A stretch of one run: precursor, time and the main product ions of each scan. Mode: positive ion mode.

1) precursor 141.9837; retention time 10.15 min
m/z;intensità
59.9308;126
63.8843;36
70.0660;46
100.9571;145
113.1074;88
118.9676;999
141.9840;78

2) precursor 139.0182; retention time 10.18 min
m/z;intensità
56.9654;999
70.0656;11
72.9375;12
74.9756;10
97.0650;26
97.0762;24
97.9915;93
98.0965;51
111.0920;48
113.9639;25
116.0020;34
121.1015;14

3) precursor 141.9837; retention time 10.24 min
m/z;intensità
59.9308;105
72.0454;41
73.0429;38
100.9569;179
113.1077;104
118.9676;999
141.9835;49

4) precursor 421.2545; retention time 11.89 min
m/z;intensità
74.0971;178
90.9769;894
138.1434;60
353.2674;999

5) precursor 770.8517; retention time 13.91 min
m/z;intensità
56.0802;19
56.9958;20
59.9202;18
90.9769;399
158.9645;474
193.8966;25
213.2702;23
226.9519;999
294.9405;48
362.9265;165
430.9141;55
580.5954;23
620.6688;27
723.8568;27

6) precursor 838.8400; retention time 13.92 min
m/z;intensità
88.9430;16
90.9768;353
91.0764;18
136.0134;16
158.9644;455
226.9520;999
294.9391;49
362.9267;157
430.9133;115

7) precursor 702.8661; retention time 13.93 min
m/z;intensità
90.9768;558
158.9644;548
226.9520;999
294.9405;36
362.9267;114
430.9149;32
692.1347;11

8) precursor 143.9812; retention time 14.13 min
m/z;intensità
56.9654;147
61.0078;47
70.0130;460
71.0109;35
79.0182;999
80.0161;77
82.0227;40
84.9599;11
88.0234;267
89.0214;19
91.0280;142
100.0333;30
102.0340;17
120.9651;28

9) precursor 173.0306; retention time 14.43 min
m/z;intensità
72.9376;13
80.9927;17
90.9034;26
90.9477;14
97.0079;17
99.0035;98
100.1123;11
104.0086;32
113.9638;53
122.0194;545
130.9668;13
131.9299;57
131.9747;12
132.0038;420
145.0354;22
148.9773;15
149.9408;61
149.9798;16
150.0144;999
173.0305;40

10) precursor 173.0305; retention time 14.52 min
m/z;intensità
72.9375;25
80.9928;16
89.9399;12
90.9032;22
90.9480;21
97.0078;12
99.0035;88
104.0087;35
113.9639;82
122.0195;551
130.9669;20
131.9301;46
131.9668;13
131.9746;20
132.0038;419
145.0354;12
148.9774;21
149.9409;61
149.9612;21
149.9808;28
150.0145;999
173.0305;36

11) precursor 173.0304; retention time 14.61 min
m/z;intensità
72.9375;28
80.9932;16
90.9036;11
90.9478;32
97.0077;12
99.0035;81
104.0085;28
107.9505;13
113.9639;108
122.0195;521
130.9666;24
131.9300;37
131.9667;19
131.9744;30
132.0038;418
145.0359;11
148.9775;19
149.9409;66
149.9612;28
149.9793;33
150.0145;999
173.0307;36

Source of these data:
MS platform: Q Exactive
This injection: method: reverse phase C18, positive ESI, Q Exactive; material: Burger; extract: methanol-water 1:1
Dataset: Burger ingredients common human diet
Keywords: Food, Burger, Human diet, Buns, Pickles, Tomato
